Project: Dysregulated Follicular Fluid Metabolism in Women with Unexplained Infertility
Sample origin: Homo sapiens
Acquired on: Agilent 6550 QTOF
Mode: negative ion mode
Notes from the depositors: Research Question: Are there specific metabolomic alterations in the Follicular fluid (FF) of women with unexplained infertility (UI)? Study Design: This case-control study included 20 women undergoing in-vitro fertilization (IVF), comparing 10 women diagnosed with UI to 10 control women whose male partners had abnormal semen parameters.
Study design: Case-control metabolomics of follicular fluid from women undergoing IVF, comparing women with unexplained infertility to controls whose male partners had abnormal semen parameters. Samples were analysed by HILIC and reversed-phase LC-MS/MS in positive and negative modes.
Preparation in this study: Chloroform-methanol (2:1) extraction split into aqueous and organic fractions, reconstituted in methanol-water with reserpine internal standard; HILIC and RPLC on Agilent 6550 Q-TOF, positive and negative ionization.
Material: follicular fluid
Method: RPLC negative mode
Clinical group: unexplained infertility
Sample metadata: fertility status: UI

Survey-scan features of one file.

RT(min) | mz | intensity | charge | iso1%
0.94 | 174.838 | 2.6e2 | - | -
0.97 | 153.869 | 3.8e2 | - | -
0.97 | 158.919 | 3.4e2 | - | -
0.99 | 219.845 | 8.5e2 | - | -
0.99 | 413.648 | 4.3e2 | - | -
0.99 | 415.645 | 2.8e2 | - | -
1.02 | 274.736 | 1.2e3 | - | -
1.08 | 141.867 | 2.3e3 | - | -
1.08 | 218.807 | 2.1e3 | - | -
1.08 | 140.917 | 1.9e3 | - | -
1.08 | 143.866 | 1.8e3 | - | -
1.08 | 141.890 | 1.8e3 | - | -
1.08 | 220.806 | 1.5e3 | - | -
1.08 | 216.809 | 1.3e3 | - | -
1.08 | 143.887 | 1.3e3 | - | -
1.12 | 152.984 | 6.2e2 | - | -
1.14 | 220.868 | 2.5e3 | - | -
1.14 | 387.111 | 2.1e3 | - | -
1.17 | 189.007 | 1.4e3 | - | -
1.17 | 292.984 | 1.4e3 | - | -
1.17 | 184.877 | 9.0e2 | - | -
1.17 | 122.893 | 7.3e2 | - | -
1.21 | 500.632 | 2.4e3 | - | -
1.21 | 324.761 | 2.3e3 | - | -
1.21 | 384.716 | 2.1e3 | - | -
1.21 | 212.837 | 2.0e3 | - | -
1.21 | 446.669 | 1.9e3 | - | -
1.21 | 386.712 | 1.9e3 | - | -
1.21 | 578.557 | 1.8e3 | - | -
1.21 | 442.673 | 1.8e3 | - | -
1.21 | 330.752 | 1.7e3 | - | -
1.21 | 136.862 | 1.3e3 | - | -
1.21 | 203.019 | 1.2e3 | - | -
1.25 | 412.962 | 2.1e3 | - | -
1.25 | 128.034 | 1.9e3 | - | -
1.25 | 468.924 | 1.9e3 | - | -
1.25 | 558.594 | 1.8e3 | - | -
1.25 | 516.608 | 1.3e3 | - | -
1.25 | 472.918 | 1.2e3 | - | -
1.25 | 414.962 | 8.8e2 | - | -
1.25 | 530.877 | 8.4e2 | - | -
1.29 | 355.002 | 2.3e3 | - | -
1.29 | 116.069 | 8.9e2 | - | -
1.29 | 362.960 | 6.8e2 | - | -
1.29 | 260.785 | 6.5e2 | - | -
1.29 | 336.712 | 6.2e2 | - | -
1.29 | 422.055 | 3.4e2 | - | -
1.30 | 172.062 | 6.4e2 | - | -
1.30 | 180.032 | 6.2e2 | - | -
1.30 | 346.669 | 4.6e2 | - | -
1.32 | 187.009 | 1.3e3 | - | -
1.32 | 165.041 | 5.3e2 | - | -
1.32 | 278.123 | 4.3e2 | - | -
1.32 | 346.991 | 4.2e2 | - | -
1.34 | 116.051 | 5.2e2 | - | -
1.34 | 108.901 | 2.9e2 | - | -
1.35 | 163.838 | 2.0e3 | - | -
1.35 | 203.082 | 9.0e2 | - | -
1.35 | 112.050 | 7.2e2 | - | -
1.35 | 155.866 | 4.2e2 | - | -
1.35 | 131.889 | 3.3e2 | - | -
1.35 | 202.108 | 3.0e2 | - | -
1.39 | 364.096 | 5.0e2 | - | -
1.39 | 396.122 | 4.7e2 | - | -
1.39 | 230.987 | 4.5e2 | - | -
1.39 | 350.097 | 4.2e2 | - | -
1.39 | 131.083 | 3.7e2 | - | -
1.40 | 130.086 | 1.7e3 | - | -
1.40 | 226.005 | 4.1e2 | - | -
1.40 | 114.055 | 3.4e2 | - | -
1.42 | 292.138 | 6.8e2 | - | -
1.42 | 138.920 | 4.1e2 | - | -
1.45 | 220.852 | 4.0e2 | - | -
1.47 | 164.068 | 2.2e3 | - | -
1.47 | 211.083 | 1.4e3 | - | -
1.47 | 170.045 | 7.2e2 | - | -
1.47 | 171.066 | 5.8e2 | - | -
1.47 | 180.037 | 4.9e2 | - | -
1.47 | 211.048 | 4.3e2 | - | -
1.49 | 303.050 | 8.5e2 | - | -
1.49 | 239.988 | 6.2e2 | - | -
1.49 | 259.991 | 5.5e2 | - | -
1.50 | 273.971 | 7.6e2 | - | -
1.50 | 275.969 | 6.6e2 | - | -
1.50 | 127.074 | 4.3e2 | - | -
1.50 | 157.862 | 3.6e2 | - | -
1.50 | 208.934 | 3.4e2 | - | -
1.50 | 286.713 | 2.9e2 | - | -
1.50 | 212.005 | 2.7e2 | - | -
1.54 | 141.890 | 5.5e2 | - | -
1.54 | 150.859 | 4.9e2 | - | -
1.54 | 130.925 | 4.5e2 | - | -
1.55 | 126.881 | 4.6e2 | - | -
1.57 | 168.031 | 1.0e3 | - | -
1.57 | 115.920 | 6.0e2 | - | -
1.57 | 257.991 | 4.1e2 | - | -
1.57 | 177.843 | 3.5e2 | - | -
1.59 | 178.050 | 9.2e2 | - | -
1.59 | 187.097 | 8.3e2 | - | -
1.60 | 186.854 | 1.9e3 | - | -
1.60 | 257.819 | 5.2e2 | - | -
1.62 | 188.853 | 1.0e3 | - | -
1.65 | 203.797 | 1.5e3 | - | -
1.65 | 170.880 | 9.3e2 | - | -
1.65 | 272.738 | 6.1e2 | - | -
1.67 | 174.838 | 1.1e3 | - | -
1.67 | 144.045 | 5.3e2 | - | -
1.67 | 145.086 | 5.1e2 | - | -
1.67 | 132.048 | 3.8e2 | - | -
1.69 | 158.919 | 3.5e2 | - | -
1.69 | 346.669 | 3.0e2 | - | -
1.70 | 213.020 | 1.8e3 | - | -
1.70 | 146.082 | 9.8e2 | - | -
1.70 | 274.736 | 4.6e2 | - | -
1.70 | 288.712 | 4.3e2 | - | -
1.72 | 117.927 | 4.7e2 | - | -
1.74 | 243.031 | 9.0e2 | - | -
1.74 | 184.874 | 5.2e2 | - | -
1.74 | 152.884 | 3.6e2 | - | -
1.75 | 115.920 | 5.1e2 | - | -
1.75 | 252.944 | 2.7e2 | - | -
1.77 | 200.804 | 1.7e3 | - | -
1.77 | 129.892 | 4.7e2 | - | -
1.77 | 205.839 | 4.5e2 | - | -
1.79 | 172.879 | 3.7e2 | - | -
1.79 | 208.901 | 3.4e2 | - | -
1.80 | 132.865 | 5.0e2 | - | -
1.84 | 140.918 | 4.4e2 | - | -
1.86 | 136.891 | 4.6e2 | - | -
1.87 | 210.898 | 4.5e2 | - | -
1.87 | 179.841 | 3.7e2 | - | -
1.87 | 138.921 | 3.2e2 | - | -
1.89 | 141.867 | 5.6e2 | - | -
1.89 | 377.085 | 2.9e2 | - | -
1.96 | 150.859 | 5.9e2 | - | -
1.96 | 200.769 | 4.6e2 | - | -
1.96 | 203.760 | 4.2e2 | - | -
1.97 | 168.834 | 7.7e2 | - | -
1.97 | 220.848 | 2.9e2 | - | -
1.99 | 157.862 | 5.0e2 | - | -
1.99 | 159.845 | 4.2e2 | - | -
2.01 | 168.042 | 4.9e2 | - | -
2.04 | 155.865 | 3.9e2 | - | -
2.04 | 110.908 | 3.4e2 | - | -
2.06 | 292.070 | 2.4e3 | - | -
2.06 | 245.093 | 5.1e2 | - | -
2.06 | 192.888 | 3.7e2 | - | -
2.07 | 138.920 | 4.2e2 | - | -
2.07 | 158.889 | 3.7e2 | - | -
2.09 | 134.917 | 3.5e2 | - | -
2.11 | 257.818 | 7.2e2 | - | -
2.11 | 134.869 | 5.9e2 | - | -
2.12 | 172.926 | 6.6e2 | - | -
2.12 | 205.840 | 5.3e2 | - | -
2.14 | 255.818 | 5.9e2 | - | -
2.16 | 130.924 | 5.7e2 | - | -
2.16 | 150.886 | 5.6e2 | - | -
2.16 | 272.737 | 4.3e2 | - | -
2.17 | 245.092 | 4.5e2 | - | -
2.17 | 173.840 | 4.2e2 | - | -
2.19 | 173.843 | 4.2e2 | - | -
2.19 | 349.106 | 3.4e2 | - | -
2.19 | 242.986 | 2.8e2 | - | -
2.21 | 117.928 | 5.3e2 | - | -
2.21 | 142.949 | 3.2e2 | - | -
2.24 | 208.933 | 3.8e2 | - | -
2.26 | 202.802 | 5.9e2 | - | -
2.29 | 413.650 | 3.8e2 | - | -
2.31 | 154.897 | 2.3e3 | - | -
2.32 | 174.922 | 7.5e2 | - | -
2.34 | 156.954 | 8.9e2 | - | -
2.34 | 132.886 | 8.4e2 | - | -
2.34 | 158.893 | 5.2e2 | - | -
2.34 | 157.862 | 4.7e2 | - | -
2.34 | 136.889 | 4.6e2 | - | -
2.34 | 174.917 | 4.0e2 | - | -
2.34 | 138.922 | 3.2e2 | - | -
2.36 | 156.892 | 1.5e3 | - | -
2.36 | 411.650 | 3.2e2 | - | -
2.37 | 143.886 | 5.7e2 | - | -
2.37 | 132.867 | 4.0e2 | - | -
2.39 | 208.903 | 6.0e2 | - | -
2.43 | 122.891 | 4.7e2 | - | -
2.43 | 168.830 | 3.4e2 | - | -
2.44 | 186.854 | 4.9e2 | - | -
2.44 | 156.865 | 3.9e2 | - | -
2.48 | 165.837 | 4.0e2 | - | -
2.49 | 381.076 | 5.3e2 | - | -
2.49 | 158.919 | 3.3e2 | - | -
2.51 | 280.983 | 3.0e2 | - | -
2.53 | 180.988 | 3.6e2 | - | -
2.53 | 162.018 | 3.5e2 | - | -
2.53 | 177.844 | 3.5e2 | - | -
2.54 | 130.924 | 4.6e2 | - | -
2.61 | 208.902 | 6.5e2 | - | -
2.61 | 242.986 | 4.2e2 | - | -
2.63 | 234.928 | 3.5e2 | - | -
2.63 | 220.850 | 2.5e2 | - | -
2.64 | 170.845 | 5.0e2 | - | -
2.64 | 192.886 | 3.8e2 | - | -
2.66 | 150.860 | 6.0e2 | - | -
2.68 | 143.887 | 5.2e2 | - | -
2.71 | 219.843 | 1.5e3 | - | -
2.73 | 168.832 | 4.3e2 | - | -
2.73 | 165.837 | 4.0e2 | - | -
2.74 | 259.814 | 4.7e2 | - | -
2.74 | 411.652 | 2.8e2 | - | -
2.76 | 413.649 | 3.1e2 | - | -
2.81 | 208.935 | 4.4e2 | - | -
2.83 | 153.867 | 6.0e2 | - | -
2.83 | 170.847 | 5.0e2 | - | -
2.83 | 170.884 | 3.6e2 | - | -
2.85 | 192.931 | 7.8e2 | - | -
2.86 | 210.896 | 4.3e2 | - | -
2.90 | 117.928 | 4.8e2 | - | -
2.91 | 172.925 | 8.5e2 | - | -
2.91 | 192.886 | 4.0e2 | - | -
2.91 | 152.881 | 2.8e2 | - | -
3.00 | 158.890 | 4.3e2 | - | -
3.02 | 176.835 | 1.3e3 | - | -
3.03 | 207.836 | 4.4e2 | - | -
3.05 | 168.832 | 3.4e2 | - | -
3.05 | 138.920 | 3.1e2 | - | -
3.07 | 257.818 | 9.2e2 | - | -
3.07 | 232.926 | 4.6e2 | - | -
3.10 | 136.891 | 4.8e2 | - | -
3.13 | 159.845 | 5.3e2 | - | -
3.13 | 157.861 | 3.9e2 | - | -
3.18 | 281.103 | 7.1e2 | - | -
3.19 | 232.934 | 3.8e2 | - | -
3.21 | 158.891 | 4.5e2 | - | -
3.24 | 184.875 | 4.5e2 | - | -
3.26 | 165.836 | 5.3e2 | - | -
3.26 | 152.883 | 3.9e2 | - | -
3.28 | 143.067 | 1.7e3 | - | -
3.28 | 158.920 | 4.0e2 | - | -
3.28 | 221.803 | 3.0e2 | - | -
3.29 | 143.864 | 3.1e2 | - | -
3.31 | 185.117 | 6.2e2 | - | -
3.31 | 177.842 | 4.0e2 | - | -
3.33 | 330.918 | 4.6e2 | - | -
3.33 | 218.932 | 4.1e2 | - | -
3.37 | 209.093 | 4.8e2 | - | -
3.40 | 143.887 | 4.9e2 | - | -
3.42 | 255.820 | 1.3e3 | - | -
3.42 | 154.959 | 4.6e2 | - | -
3.42 | 168.834 | 3.1e2 | - | -
3.44 | 130.924 | 7.4e2 | - | -
3.44 | 192.886 | 5.5e2 | - | -
3.44 | 281.105 | 3.8e2 | - | -
3.45 | 174.920 | 6.3e2 | - | -
3.47 | 158.893 | 5.0e2 | - | -
3.47 | 150.885 | 4.3e2 | - | -
3.49 | 115.920 | 4.3e2 | - | -
3.49 | 154.927 | 3.9e2 | - | -
3.50 | 192.987 | 3.4e2 | - | -
3.50 | 232.927 | 3.0e2 | - | -
3.56 | 210.897 | 5.1e2 | - | -
3.57 | 202.800 | 4.3e2 | - | -
3.59 | 162.018 | 4.5e2 | - | -
3.59 | 141.871 | 3.7e2 | - | -
3.66 | 117.927 | 4.1e2 | - | -
3.66 | 142.948 | 3.9e2 | - | -
3.66 | 262.783 | 3.4e2 | - | -
3.69 | 192.931 | 5.4e2 | - | -
3.69 | 122.893 | 4.9e2 | - | -
3.69 | 158.919 | 3.0e2 | - | -
3.71 | 159.842 | 3.4e2 | - | -
3.74 | 208.934 | 4.1e2 | - | -
3.76 | 170.846 | 4.0e2 | - | -
3.78 | 156.954 | 8.9e2 | - | -
3.78 | 208.901 | 5.0e2 | - | -
3.79 | 138.921 | 4.6e2 | - | -
3.79 | 134.916 | 3.3e2 | - | -
3.81 | 132.867 | 6.9e2 | - | -
3.81 | 140.918 | 4.0e2 | - | -
3.83 | 158.890 | 4.8e2 | - | -
3.83 | 162.020 | 3.8e2 | - | -
3.83 | 162.998 | 3.2e2 | - | -
3.89 | 132.885 | 8.7e2 | - | -
3.89 | 158.919 | 4.0e2 | - | -
3.93 | 134.866 | 5.6e2 | - | -
3.93 | 230.987 | 4.4e2 | - | -
3.93 | 116.994 | 3.8e2 | - | -
3.94 | 236.095 | 7.8e2 | - | -
3.96 | 165.836 | 5.1e2 | - | -
3.99 | 134.892 | 1.2e3 | - | -
3.99 | 143.886 | 5.8e2 | - | -
4.01 | 141.890 | 5.7e2 | - | -
4.01 | 180.988 | 4.7e2 | - | -
4.03 | 150.859 | 7.7e2 | - | -
4.03 | 115.920 | 5.0e2 | - | -
4.03 | 205.838 | 4.9e2 | - | -
4.06 | 175.836 | 4.9e2 | - | -
4.06 | 270.907 | 2.3e2 | - | -
4.08 | 157.862 | 4.6e2 | - | -
4.08 | 223.839 | 4.2e2 | - | -
4.13 | 208.901 | 4.5e2 | - | -
4.13 | 262.993 | 3.3e2 | - | -
4.14 | 132.920 | 7.9e2 | - | -
4.14 | 254.985 | 4.4e2 | - | -
4.14 | 202.801 | 3.7e2 | - | -
4.18 | 136.891 | 6.1e2 | - | -
4.18 | 216.989 | 4.7e2 | - | -
4.19 | 159.844 | 4.8e2 | - | -
4.19 | 177.842 | 3.4e2 | - | -
4.19 | 280.981 | 2.9e2 | - | -
4.21 | 200.770 | 4.0e2 | - | -
4.21 | 168.834 | 3.4e2 | - | -
4.26 | 259.814 | 8.1e2 | - | -
4.26 | 172.925 | 6.0e2 | - | -
4.26 | 242.985 | 3.9e2 | - | -
4.30 | 134.866 | 7.4e2 | - | -
4.30 | 210.897 | 5.1e2 | - | -
4.30 | 142.947 | 3.7e2 | - | -
4.31 | 192.887 | 5.5e2 | - | -
4.33 | 262.782 | 5.3e2 | - | -
4.33 | 122.893 | 4.0e2 | - | -
4.35 | 330.920 | 3.9e2 | - | -
4.38 | 178.833 | 4.0e2 | - | -
4.38 | 141.868 | 3.9e2 | - | -
4.38 | 220.015 | 3.6e2 | - | -
4.40 | 178.024 | 5.8e2 | - | -
4.40 | 330.978 | 3.6e2 | - | -
4.40 | 168.948 | 3.6e2 | - | -
4.41 | 385.162 | 5.8e2 | - | -
4.41 | 125.871 | 4.2e2 | - | -
4.43 | 176.024 | 1.6e3 | - | -
4.43 | 257.769 | 5.2e2 | - | -
4.43 | 280.981 | 4.4e2 | - | -
4.45 | 200.802 | 1.7e3 | - | -
4.45 | 300.991 | 3.3e2 | - | -
4.48 | 168.832 | 4.7e2 | - | -
4.50 | 187.132 | 8.0e2 | - | -
4.50 | 207.834 | 6.0e2 | - | -
4.50 | 172.921 | 4.9e2 | - | -
4.50 | 266.983 | 3.9e2 | - | -
4.51 | 158.919 | 4.9e2 | - | -
4.51 | 165.832 | 3.6e2 | - | -
4.53 | 129.892 | 3.4e2 | - | -
4.55 | 205.836 | 5.7e2 | - | -
4.55 | 204.986 | 4.4e2 | - | -
4.55 | 234.931 | 2.5e2 | - | -
4.56 | 220.013 | 4.3e2 | - | -
4.56 | 254.982 | 4.2e2 | - | -
4.56 | 208.899 | 3.1e2 | - | -
4.58 | 158.891 | 5.1e2 | - | -
4.58 | 177.838 | 5.1e2 | - | -
4.63 | 262.783 | 3.5e2 | - | -
4.65 | 401.187 | 5.2e2 | - | -
4.65 | 192.988 | 4.0e2 | - | -
4.65 | 268.798 | 3.2e2 | - | -
4.65 | 186.872 | 3.1e2 | - | -
4.68 | 400.177 | 8.3e2 | - | -
4.68 | 130.923 | 4.8e2 | - | -
4.70 | 179.839 | 5.4e2 | - | -
4.72 | 176.023 | 6.7e2 | - | -
4.72 | 174.920 | 6.0e2 | - | -
4.72 | 338.984 | 2.7e2 | - | -
4.73 | 407.204 | 5.5e2 | - | -
4.73 | 330.916 | 4.0e2 | - | -
4.73 | 286.991 | 3.8e2 | - | -
4.73 | 230.983 | 3.3e2 | - | -
4.77 | 385.166 | 8.0e2 | - | -
4.77 | 141.865 | 5.7e2 | - | -
4.77 | 129.891 | 3.1e2 | - | -
4.78 | 398.177 | 2.4e3 | - | -
4.78 | 172.921 | 3.8e2 | - | -
4.78 | 354.987 | 2.9e2 | - | -
4.80 | 136.891 | 5.2e2 | - | -
4.80 | 346.992 | 3.8e2 | - | -
4.82 | 187.869 | 8.0e2 | - | -
4.83 | 255.111 | 2.0e3 | - | -
4.83 | 110.906 | 5.0e2 | - | -
4.83 | 202.802 | 4.0e2 | - | -
4.83 | 159.858 | 3.7e2 | - | -
4.87 | 390.997 | 5.3e2 | - | -
4.87 | 130.923 | 4.1e2 | - | -
4.87 | 157.858 | 3.5e2 | - | -
4.88 | 223.843 | 1.0e3 | - | -
4.88 | 217.849 | 5.9e2 | - | -
4.88 | 192.930 | 5.3e2 | - | -
4.90 | 285.123 | 5.1e2 | - | -
4.90 | 331.127 | 5.0e2 | - | -
4.90 | 142.066 | 4.2e2 | - | -
4.90 | 368.996 | 4.1e2 | - | -
4.92 | 254.986 | 6.6e2 | - | -
4.92 | 150.883 | 6.5e2 | - | -
4.92 | 192.888 | 5.0e2 | - | -
4.92 | 400.183 | 4.2e2 | - | -
4.92 | 256.765 | 3.7e2 | - | -
4.93 | 259.812 | 8.5e2 | - | -
4.93 | 122.893 | 5.8e2 | - | -
4.95 | 304.983 | 6.4e2 | - | -
4.95 | 292.984 | 6.0e2 | - | -
4.95 | 158.892 | 4.6e2 | - | -
4.95 | 330.921 | 4.5e2 | - | -
4.95 | 162.017 | 3.8e2 | - | -
4.97 | 141.889 | 7.6e2 | - | -
4.97 | 172.925 | 5.4e2 | - | -
